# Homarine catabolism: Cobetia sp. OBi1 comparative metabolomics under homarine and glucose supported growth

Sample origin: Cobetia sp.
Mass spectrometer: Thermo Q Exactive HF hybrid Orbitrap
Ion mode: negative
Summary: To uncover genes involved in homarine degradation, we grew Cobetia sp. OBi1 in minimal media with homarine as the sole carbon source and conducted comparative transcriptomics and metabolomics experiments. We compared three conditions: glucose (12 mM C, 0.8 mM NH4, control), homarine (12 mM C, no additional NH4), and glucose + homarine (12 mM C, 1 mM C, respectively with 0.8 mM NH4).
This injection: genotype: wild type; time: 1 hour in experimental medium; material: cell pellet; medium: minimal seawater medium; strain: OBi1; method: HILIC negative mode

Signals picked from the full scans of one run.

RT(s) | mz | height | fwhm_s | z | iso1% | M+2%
725 | 245.114 | 6.6e4 | 10 | - | - | -
725 | 348.870 | 4.7e4 | 15 | - | - | -
725 | 107.037 | 4.6e4 | 14 | - | - | -
725 | 146.097 | 3.9e4 | 30 | - | - | -
725 | 311.169 | 3.7e4 | 10 | - | - | -
725 | 165.040 | 3.2e4 | 21 | - | - | -
726 | 125.899 | 1.3e5 | 35 | - | - | -
726 | 320.995 | 7.7e4 | 9 | - | - | -
726 | 227.057 | 5.3e4 | 27 | - | - | -
726 | 251.004 | 4.9e4 | 8 | - | - | -
726 | 200.094 | 3.7e4 | 38 | - | - | -
727 | 120.037 | 1.7e5 | 10 | - | - | -
727 | 61.017 | 1.5e5 | 10 | - | - | -
727 | 337.056 | 8.8e4 | 10 | - | - | -
727 | 128.009 | 5.0e4 | 19 | - | - | -
728 | 99.008 | 2.7e5 | 11 | - | - | -
728 | 316.045 | 2.4e5 | 12 | - | - | -
728 | 152.046 | 6.4e4 | 25 | - | - | -
728 | 112.039 | 6.1e4 | 23 | - | - | -
728 | 398.972 | 4.2e4 | 8 | - | - | -
728 | 423.031 | 4.1e4 | 32 | - | - | -
728 | 196.062 | 4.0e4 | 6 | - | - | -
728 | 101.034 | 4.0e4 | 81 | - | - | -
729 | 102.026 | 1.7e5 | 11 | - | - | -
729 | 112.014 | 5.6e4 | 20 | - | - | -
729 | 338.028 | 3.7e4 | 9 | - | - | -
730 | 147.067 | 1.2e5 | 17 | - | - | -
730 | 61.027 | 6.3e4 | 24 | - | - | -
730 | 123.019 | 5.7e4 | 15 | - | - | -
730 | 93.000 | 5.4e4 | 17 | - | - | -
730 | 164.082 | 5.0e4 | 21 | - | - | -
730 | 177.040 | 3.2e4 | 45 | - | - | -
732 | 87.019 | 1.4e5 | 172 | - | - | -
732 | 170.009 | 1.1e5 | 11 | - | - | -
732 | 313.045 | 8.0e4 | 9 | - | - | -
732 | 231.098 | 7.4e4 | 11 | - | - | -
732 | 537.113 | 6.0e4 | 8 | - | - | -
732 | 110.043 | 5.0e4 | 24 | - | - | -
732 | 126.019 | 3.3e4 | 36 | - | - | -
733 | 607.078 | 1.0e5 | 8 | - | - | -
733 | 192.998 | 8.8e4 | 10 | - | - | -
733 | 103.014 | 4.7e4 | 110 | - | - | -
733 | 290.044 | 4.4e4 | 12 | - | - | -
733 | 133.059 | 4.4e4 | 89 | - | - | -
733 | 628.056 | 3.9e4 | 10 | - | - | -
733 | 63.961 | 3.4e4 | 6 | - | - | -
734 | 302.534 | 1.4e5 | 14 | 2 | 19 | -
734 | 103.998 | 7.8e4 | 100 | - | - | -
734 | 334.034 | 7.5e4 | 14 | - | - | -
734 | 348.870 | 3.1e4 | 29 | - | - | -
735 | 123.901 | 3.0e5 | 13 | - | - | -
735 | 168.990 | 1.9e5 | 11 | - | - | -
735 | 318.979 | 7.6e4 | 9 | - | - | -
735 | 93.019 | 6.8e4 | 7 | - | - | -
735 | 178.071 | 3.6e4 | 10 | - | - | -
735 | 159.030 | 3.3e4 | 12 | - | - | -
736 | 298.970 | 4.3e4 | 9 | - | - | -
736 | 206.988 | 3.8e4 | 7 | - | - | -
737 | 166.995 | 1.0e5 | 11 | - | - | -
738 | 131.035 | 2.7e5 | 5 | - | - | -
738 | 121.051 | 1.8e5 | 59 | - | - | -
738 | 171.067 | 1.8e5 | 13 | - | - | -
738 | 175.062 | 1.3e5 | 20 | - | - | -
738 | 111.019 | 1.2e5 | 79 | - | - | -
738 | 198.078 | 8.1e4 | 20 | - | - | -
738 | 146.035 | 7.5e4 | 21 | - | - | -
738 | 212.876 | 6.7e4 | 23 | - | - | -
738 | 108.056 | 6.1e4 | 7 | - | - | -
738 | 233.078 | 5.6e4 | 15 | - | - | -
738 | 210.078 | 4.1e4 | 10 | - | - | -
738 | 112.003 | 3.1e4 | 8 | - | - | -
739 | 137.990 | 7.4e4 | 12 | - | - | -
739 | 146.071 | 7.2e4 | 6 | - | - | -
739 | 89.013 | 5.4e4 | 14 | - | - | -
739 | 133.040 | 5.0e4 | 18 | - | - | -
739 | 185.083 | 4.3e4 | 19 | - | - | -
739 | 225.089 | 4.2e4 | 17 | - | - | -
739 | 76.990 | 3.0e4 | 18 | - | - | -
740 | 499.171 | 1.3e5 | 10 | - | - | -
740 | 399.155 | 4.7e4 | 15 | - | - | -
740 | 93.020 | 4.3e4 | 14 | - | - | -
741 | 235.121 | 5.3e4 | 49 | - | - | -
741 | 459.114 | 4.7e4 | 14 | - | - | -
742 | 375.131 | 2.2e5 | 16 | - | - | -
742 | 389.126 | 8.8e4 | 15 | - | - | -
742 | 397.113 | 3.6e4 | 13 | - | - | -
742 | 374.128 | 3.6e4 | 13 | - | - | -
743 | 416.145 | 2.5e5 | 14 | - | - | -
743 | 61.003 | 1.3e5 | 8 | - | - | -
743 | 355.154 | 7.9e4 | 15 | - | - | -
743 | 473.083 | 4.1e4 | 12 | - | - | -
743 | 375.119 | 3.1e4 | 15 | - | - | -
746 | 122.035 | 1.8e5 | 3 | - | - | -
746 | 76.987 | 1.3e5 | 5 | - | - | -
746 | 61.017 | 1.2e5 | 5 | - | - | -
746 | 173.083 | 7.6e4 | 39 | - | - | -
746 | 76.003 | 7.3e4 | 11 | - | - | -
746 | 172.062 | 6.6e4 | 58 | - | - | -
746 | 166.061 | 6.3e4 | 13 | - | - | -
746 | 237.028 | 5.1e4 | 13 | - | - | -
